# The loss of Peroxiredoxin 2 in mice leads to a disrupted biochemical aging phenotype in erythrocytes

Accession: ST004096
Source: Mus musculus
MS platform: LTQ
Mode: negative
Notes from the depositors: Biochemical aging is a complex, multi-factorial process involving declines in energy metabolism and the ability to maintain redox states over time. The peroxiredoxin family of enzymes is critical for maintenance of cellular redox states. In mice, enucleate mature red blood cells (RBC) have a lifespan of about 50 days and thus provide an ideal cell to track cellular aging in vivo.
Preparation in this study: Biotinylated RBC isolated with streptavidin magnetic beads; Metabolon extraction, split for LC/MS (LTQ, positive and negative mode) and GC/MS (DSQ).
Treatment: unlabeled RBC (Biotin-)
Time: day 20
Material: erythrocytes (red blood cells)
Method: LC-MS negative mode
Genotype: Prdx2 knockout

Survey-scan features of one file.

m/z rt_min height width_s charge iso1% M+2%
407.7 0.70 2.5e4 3 - - -
725.4 0.70 2.3e4 2 - - -
344.0 0.70 2.3e4 3 - - -
453.7 0.70 2.2e4 4 - - -
678.6 0.70 2.2e4 3 - - -
708.4 0.70 2.2e4 2 - - -
737.6 0.70 2.1e4 3 - - -
599.8 0.70 2.0e4 4 - - -
620.3 0.70 2.0e4 3 - - -
572.7 0.70 2.0e4 5 - - -
696.5 0.70 2.0e4 4 - - -
701.9 0.70 2.0e4 2 - - -
118.2 0.70 1.9e4 2 - - -
787.7 0.70 1.9e4 4 - - -
667.3 0.70 1.8e4 3 - - -
540.6 0.70 1.8e4 3 - - -
684.6 0.70 1.7e4 4 - - -
591.7 0.70 1.7e4 5 - - -
151.0 0.71 5.9e5 3 1 6 3
135.0 0.71 2.6e5 3 1 7 -
232.1 0.71 2.5e5 3 1 12 5
107.0 0.71 1.8e5 88 - - -
285.9 0.71 1.4e5 3 1 19 -
150.4 0.71 1.3e5 3 - - -
276.1 0.71 1.3e5 2 1 10 -
373.0 0.71 9.4e4 3 1 23 -
231.1 0.71 6.2e4 3 - - -
269.3 0.71 4.9e4 3 - - -
222.1 0.71 4.3e4 3 - - -
469.7 0.71 4.2e4 3 - - -
313.9 0.71 4.0e4 2 - - -
308.0 0.71 3.7e4 6 - - -
124.2 0.71 3.3e4 4 - - -
372.1 0.71 3.1e4 3 - - -
553.4 0.71 2.8e4 3 1 52 -
494.9 0.71 2.8e4 3 - - -
275.1 0.71 2.7e4 3 - - -
653.4 0.71 2.6e4 4 - - -
453.2 0.71 2.6e4 2 - - -
105.2 0.71 2.5e4 171 - - -
707.4 0.71 2.4e4 3 - - -
224.1 0.71 2.3e4 4 - - -
395.1 0.71 2.3e4 3 - - -
493.6 0.71 2.2e4 4 - - -
413.9 0.71 2.2e4 4 - - -
816.9 0.71 2.1e4 3 - - -
470.8 0.71 2.1e4 4 - - -
298.1 0.71 2.0e4 2 - - -
761.8 0.71 2.0e4 3 - - -
456.8 0.71 1.9e4 5 - - -
753.2 0.71 1.9e4 4 - - -
423.6 0.71 1.9e4 3 1 43 -
920.6 0.71 1.8e4 4 - - -
448.9 0.71 1.8e4 5 - - -
740.1 0.71 1.7e4 3 - - -
672.9 0.71 1.7e4 4 - - -
700.3 0.71 1.7e4 3 - - -
902.0 0.71 1.7e4 3 - - -
186.1 0.71 1.1e6 3 1 8 4
185.3 0.71 2.3e5 3 - - -
270.0 0.71 1.2e5 3 1 11 12
411.1 0.71 8.9e4 3 - - -
268.0 0.71 4.8e4 3 - - -
369.8 0.71 4.3e4 3 - - -
594.8 0.71 3.6e4 4 - - -
569.5 0.71 3.5e4 4 1 57 -
635.9 0.71 3.2e4 2 1 51 -
610.7 0.71 3.1e4 3 1 58 -
510.8 0.71 3.1e4 4 - - -
183.1 0.71 2.4e4 3 - - -
595.7 0.71 2.3e4 3 - - -
593.7 0.71 2.2e4 5 - - -
764.1 0.71 2.2e4 4 - - -
668.7 0.71 2.2e4 4 - - -
693.8 0.71 2.2e4 3 - - -
509.8 0.71 2.0e4 4 - - -
229.9 0.71 2.0e4 4 - - -
291.9 0.71 2.0e4 3 - - -
724.3 0.71 1.9e4 4 - - -
579.0 0.71 1.9e4 4 - - -
571.4 0.71 1.9e4 4 - - -
774.1 0.71 1.9e4 4 - - -
712.6 0.71 1.8e4 3 - - -
596.9 0.71 1.8e4 2 - - -
740.8 0.71 1.8e4 3 - - -
491.7 0.71 1.7e4 5 - - -
485.7 0.72 3.9e4 4 1 42 -
184.3 0.72 3.3e4 3 - - -
323.8 0.72 3.2e4 3 - - -
410.0 0.72 2.5e4 3 - - -
260.2 0.72 2.5e4 5 - - -
625.8 0.72 2.4e4 4 - - -
510.1 0.72 2.3e4 3 - - -
571.9 0.72 2.2e4 3 - - -
833.1 0.72 2.0e4 3 - - -
413.2 0.72 2.0e4 2 - - -
681.6 0.72 1.9e4 3 1 48 -
780.8 0.72 1.8e4 5 - - -
433.0 0.72 1.7e4 4 - - -
385.7 0.73 4.8e4 4 1 24 -
694.7 0.73 2.4e4 3 - - -
769.4 0.73 2.2e4 2 - - -
742.4 0.73 1.9e4 3 - - -
468.6 0.73 1.9e4 4 - - -
128.2 0.74 3.3e4 2 - - -
149.0 0.74 3.2e4 5 - - -
530.8 0.75 2.0e4 3 - - -
344.1 0.75 7.7e4 2 - - -
328.2 0.75 3.3e4 3 - - -
427.7 0.75 1.9e4 4 - - -
443.8 0.75 1.9e4 3 - - -
306.1 0.76 4.6e5 3 1 14 -
154.1 0.76 2.4e4 3 - - -
173.2 0.77 5.7e4 4 1 15 -
130.2 0.77 2.5e4 3 - - -
346.1 0.78 9.1e4 3 1 16 -
355.1 0.78 4.3e4 3 1 21 18
207.9 0.79 2.4e4 4 1 19 -
228.0 0.82 1.3e5 3 1 12 8
113.1 0.83 3.1e4 2 - - -
263.8 0.95 6.3e4 3 1 13 2
127.1 1.00 2.2e4 3 1 9 -
151.1 1.12 4.0e5 3 1 7 6
455.0 1.19 7.0e4 2 1 27 13
135.1 1.22 4.4e4 2 - - -
168.0 1.28 8.0e4 2 1 12 -
661.8 1.32 5.3e5 1 1 22 5
243.0 1.36 2.8e4 2 1 13 -
218.1 1.39 3.4e4 2 1 13 -
178.9 1.41 4.3e4 2 1 11 -
133.2 1.41 8.4e5 2 1 8 -
194.9 1.41 2.2e4 2 1 14 -
224.1 1.44 1.8e4 2 1 17 -
138.1 1.52 8.6e4 2 1 12 -
121.1 1.73 8.1e4 8 - - -
122.3 1.74 1.7e4 6 - - -
435.0 1.79 8.0e4 2 1 26 9
435.0 1.89 3.7e4 2 1 29 11
240.1 1.89 3.7e4 2 1 17 -
172.2 1.90 5.4e5 2 1 10 1
171.4 1.90 6.4e4 2 - - -
218.0 1.90 2.0e4 2 - - -
233.8 1.90 2.0e4 2 1 12 -
625.0 2.14 1.7e4 2 - - -
208.1 2.15 1.9e6 2 1 12 1
417.1 2.15 2.5e5 2 1 27 6
416.4 2.15 1.3e5 2 - - -
253.9 2.15 8.9e4 2 - - -
626.9 2.15 1.8e4 2 1 20 4
253.2 2.15 1.7e4 3 - - -
359.1 2.20 2.7e4 2 1 20 6
115.2 2.53 3.8e4 2 1 11 -
122.9 2.65 7.8e4 32 - - -
178.1 2.77 2.1e4 2 - - -
213.0 2.86 7.9e4 2 1 7 -
274.8 2.86 4.9e4 2 1 7 -
234.0 2.90 1.7e4 2 - - -
198.1 2.90 2.8e6 2 1 9 30
396.8 2.90 1.5e5 2 1 28 -
398.8 2.90 1.0e5 2 1 24 24
243.8 2.90 6.6e4 2 1 21 -
259.7 2.90 4.9e4 2 - - -
245.8 2.90 2.4e4 2 1 14 4
259.0 2.90 2.1e4 3 - - -
261.7 2.90 2.0e4 2 1 11 -
226.1 3.08 2.2e4 2 - - -
242.0 3.14 4.7e5 2 1 14 -
244.0 3.14 4.1e5 2 1 11 1
486.7 3.14 4.3e4 2 1 23 -
462.2 3.14 3.4e4 2 1 17 10
484.7 3.14 2.6e4 2 1 35 -
488.7 3.14 2.2e4 2 1 23 -
122.4 3.16 1.9e4 5 - - -
462.2 3.19 2.3e4 2 1 29 -
432.2 3.42 2.0e4 2 1 20 15
106.4 3.49 1.7e4 3 - - -
143.2 3.65 5.2e4 3 - - -
281.2 3.81 3.5e4 2 1 18 -
106.5 3.90 2.5e4 8 - - -
150.1 3.94 2.0e4 5 - - -
242.3 3.96 1.7e4 2 - - -
158.3 4.04 3.7e6 3 1 8 1
587.6 4.04 1.7e4 3 - - -
157.5 4.04 6.0e5 2 - - -
204.1 4.04 3.3e4 3 1 22 14
122.4 4.04 2.0e4 3 - - -
156.4 4.05 5.1e4 3 - - -
587.8 4.08 2.0e4 2 1 28 14
143.2 4.09 3.7e5 2 1 10 -
664.3 4.09 3.9e4 2 1 35 12
604.1 4.10 1.8e4 4 1 39 16
253.2 4.26 1.7e4 3 - - -
512.2 4.36 7.7e4 2 1 31 9
229.0 4.38 4.6e4 2 1 17 -
347.9 4.46 5.7e4 2 1 18 5
211.2 4.55 2.8e4 3 - - -
157.2 4.59 1.6e5 2 - - -
106.4 4.62 2.4e4 5 - - -
293.1 4.65 1.9e5 2 1 20 4
243.2 4.68 4.4e5 2 1 15 2
524.1 4.70 1.7e4 2 1 28 -
145.0 4.71 5.2e4 130 - - -
106.4 4.71 3.4e4 10 - - -
375.1 4.72 3.7e4 2 1 28 10
305.2 4.73 4.0e4 2 1 21 5
424.8 4.80 9.6e4 2 1 12 2
362.8 4.80 4.2e4 3 - - -
311.1 4.80 4.0e4 2 1 29 -
363.0 4.80 2.7e4 3 1 27 -
299.3 4.83 2.6e4 2 1 14 -
313.2 4.85 5.9e4 2 1 23 -
106.5 4.92 5.1e4 11 - - -
190.3 4.92 6.7e6 2 1 11 1
189.5 4.92 1.7e6 2 - - -
236.2 4.92 6.8e4 2 1 17 -
381.2 4.92 3.2e4 2 1 18 11
188.5 4.93 2.0e5 2 - - -
257.2 4.93 3.1e4 2 1 15 -
235.3 4.93 2.7e4 2 - - -
187.4 4.93 2.3e4 2 - - -
171.2 4.96 8.3e4 3 - - -
297.2 4.96 6.7e4 2 1 19 -
311.1 4.97 1.8e4 2 - - -
339.2 5.01 3.2e4 2 1 24 -
645.1 5.01 2.4e4 2 1 38 8
412.9 5.01 3.5e4 2 - - -
474.7 5.02 7.1e4 2 1 14 4
257.3 5.04 2.7e4 2 1 27 -
211.2 5.06 2.8e4 2 - - -
447.2 5.06 2.0e4 2 1 26 -
279.2 5.07 7.7e4 2 1 18 -
271.2 5.07 7.1e4 2 1 17 -
330.3 5.07 3.7e4 1 - - -
339.2 5.08 1.1e5 2 - - -
377.7 5.11 4.5e4 2 1 16 -
316.2 5.11 2.7e4 2 - - -
344.2 5.11 1.9e4 2 - - -
341.2 5.11 3.0e4 2 1 16 -
277.2 5.12 7.0e5 2 1 16 3
338.8 5.12 2.9e5 2 1 19 -
194.2 5.12 4.9e4 2 1 21 -
337.8 5.12 4.7e4 2 - - -
185.2 5.12 4.1e4 3 - - -
106.2 5.12 3.3e4 2 - - -
353.3 5.13 2.5e4 2 1 24 -
149.2 5.13 7.3e4 2 - - -
310.8 5.14 3.2e5 2 1 16 -
249.2 5.14 3.2e5 2 1 16 4
263.3 5.14 2.8e4 2 - - -
301.1 5.14 2.3e4 3 1 22 -
742.2 5.15 1.7e5 2 1 41 15
370.8 5.15 3.8e4 2 - - -
362.8 5.16 4.1e4 3 1 37 -
367.3 5.18 7.8e4 3 1 22 -
378.6 5.18 3.1e4 2 1 28 -
290.2 5.18 1.9e4 2 - - -
756.3 5.18 1.7e4 2 1 35 30
355.1 5.19 2.1e4 2 - - -
463.8 5.20 3.1e4 2 1 31 -
402.2 5.20 2.8e4 2 - - -
305.3 5.20 2.0e4 2 1 29 -
222.4 5.20 3.0e4 2 - - -
381.3 5.21 3.6e5 2 1 24 6
398.2 5.21 2.2e4 2 - - -
770.3 5.21 2.1e4 2 1 47 -
199.2 5.22 5.5e5 2 1 15 -
367.3 5.22 3.6e4 2 - - -
646.1 5.23 7.1e4 2 1 42 19
269.3 5.24 5.6e4 2 1 16 -
295.3 5.24 3.3e4 4 - - -
760.4 5.25 4.0e4 2 1 38 13
175.0 5.25 2.5e4 6 - - -
474.8 5.25 1.7e4 2 - - -
412.9 5.25 1.2e5 2 1 25 11
457.7 5.25 1.1e5 1 1 19 8
395.3 5.25 5.4e4 3 - - -
453.3 5.25 2.9e4 2 - - -
444.4 5.25 2.6e4 2 - - -
454.5 5.25 2.6e4 3 - - -
417.2 5.25 2.1e4 3 - - -
265.2 5.26 5.3e4 2 - - -
357.1 5.26 3.8e4 3 - - -
358.3 5.26 3.4e4 1 - - -
250.5 5.26 3.3e4 2 - - -
397.3 5.26 3.2e4 3 - - -
792.1 5.26 2.9e4 2 - - -
412.3 5.26 2.8e4 2 - - -
419.0 5.26 2.7e4 2 - - -
418.2 5.26 2.0e4 3 - - -
297.3 5.27 1.1e5 3 1 22 -
296.3 5.27 7.7e4 1 - - -
533.3 5.27 3.2e4 2 - - -
730.4 5.27 2.6e4 2 - - -
332.4 5.27 2.0e4 6 - - -
225.2 5.27 6.0e4 2 1 19 -
238.4 5.27 2.3e4 3 - - -
329.3 5.27 2.2e4 6 - - -
339.3 5.27 1.7e4 3 - - -
184.1 5.28 4.5e4 27 - - -
274.1 5.28 3.9e4 2 - - -
336.1 5.28 2.4e4 2 - - -
440.6 5.28 2.1e4 2 - - -
469.6 5.28 2.0e4 3 - - -
180.2 5.28 2.0e4 2 - - -
858.3 5.28 1.7e4 4 - - -
213.2 5.29 4.2e7 2 1 12 1
426.8 5.29 2.7e6 2 1 19 -
258.9 5.29 5.6e5 2 1 16 3
328.2 5.29 4.9e4 2 - - -
379.2 5.29 2.2e4 2 - - -
232.3 5.29 2.2e4 2 - - -
475.4 5.29 2.1e4 5 1 22 -
271.4 5.29 1.8e4 8 - - -
230.1 5.29 1.7e4 3 - - -
322.5 5.29 1.7e4 4 - - -
277.3 5.29 2.1e5 2 1 19 -
310.4 5.29 7.6e4 2 - - -
384.6 5.29 4.8e4 3 - - -
275.2 5.29 2.6e4 4 - - -
561.5 5.29 1.9e4 3 - - -
512.9 5.29 1.9e4 1 - - -
389.2 5.29 1.7e4 4 - - -
344.2 5.29 1.7e4 3 - - -
338.8 5.30 2.1e5 2 1 25 13
299.3 5.30 1.9e5 2 - - -
359.2 5.31 4.8e4 2 - - -
399.1 5.31 4.5e4 3 1 36 -
460.6 5.31 3.6e4 2 - - -
360.3 5.31 2.2e4 2 - - -
263.2 5.31 1.7e4 1 - - -
385.2 5.31 1.2e5 3 1 31 -
372.7 5.31 8.3e4 3 1 19 -
409.4 5.31 7.9e4 3 1 29 -
383.0 5.31 3.7e4 2 - - -
311.2 5.32 2.3e5 2 1 20 12
372.8 5.32 8.3e4 2 1 19 -
324.3 5.33 5.4e4 1 - - -
421.3 5.34 1.1e5 2 1 27 27
299.3 5.34 9.9e4 2 - - -
239.2 5.34 6.4e4 2 - - -
505.8 5.34 2.1e4 3 - - -
459.3 5.34 2.1e4 3 - - -
792.5 5.34 2.0e4 3 - - -
443.3 5.34 1.9e4 3 - - -
240.4 5.34 1.9e4 2 - - -
320.7 5.34 1.8e4 3 - - -
419.5 5.34 1.8e4 2 - - -
254.4 5.35 1.4e7 2 1 15 2
253.5 5.35 5.0e6 2 - - -
252.5 5.35 1.0e6 2 - - -
509.3 5.35 6.0e5 2 1 33 7
508.4 5.35 3.9e5 1 - - -
251.5 5.35 2.2e5 2 - - -
300.2 5.35 2.1e5 2 - - -
250.6 5.35 6.2e4 2 - - -
468.2 5.35 4.6e4 3 1 39 -
352.3 5.35 3.9e4 2 - - -
506.4 5.35 3.6e4 2 - - -
467.2 5.35 3.4e4 3 - - -
481.4 5.35 2.8e4 3 - - -
321.4 5.35 2.7e4 2 1 36 -
298.4 5.35 2.4e4 2 - - -
355.1 5.35 2.0e4 3 - - -
314.3 5.35 1.7e4 3 - - -
291.3 5.35 1.8e5 2 1 16 -
352.8 5.35 1.5e5 2 - - -
482.2 5.35 7.1e4 2 1 48 13
273.1 5.35 3.2e4 2 - - -
249.3 5.35 2.0e4 5 - - -
189.3 5.35 1.9e4 10 - - -
338.5 5.35 1.8e4 2 - - -
227.3 5.36 2.0e6 2 1 16 2
272.7 5.36 3.3e4 2 - - -
455.1 5.36 3.0e4 2 - - -
516.7 5.36 2.9e4 2 - - -
217.2 5.36 2.0e4 2 - - -
440.6 5.36 1.7e4 2 - - -
277.3 5.36 5.0e5 1 1 20 -
653.4 5.36 1.7e4 1 - - -
301.3 5.37 3.1e5 2 1 21 -
265.4 5.37 1.8e4 2 - - -
323.3 5.37 1.8e4 3 - - -
325.2 5.38 3.1e5 1 1 17 -
386.8 5.38 8.4e4 2 1 21 -
457.2 5.38 2.0e4 5 - - -
568.2 5.38 9.5e4 1 1 21 -
293.3 5.38 3.9e4 5 - - -
354.8 5.38 1.9e4 4 - - -
544.2 5.39 2.5e5 1 1 23 6
453.5 5.39 4.1e4 2 - - -
330.6 5.39 3.3e4 11 - - -
381.4 5.39 2.2e4 3 - - -
760.5 5.39 1.8e4 4 - - -
253.3 5.39 8.1e5 2 - - -
619.3 5.39 5.8e4 1 1 50 -
489.4 5.39 3.2e4 1 1 26 -
398.6 5.39 2.0e4 1 - - -
555.4 5.39 2.0e4 2 - - -
387.2 5.39 1.8e4 1 - - -
429.4 5.40 6.0e4 4 - - -
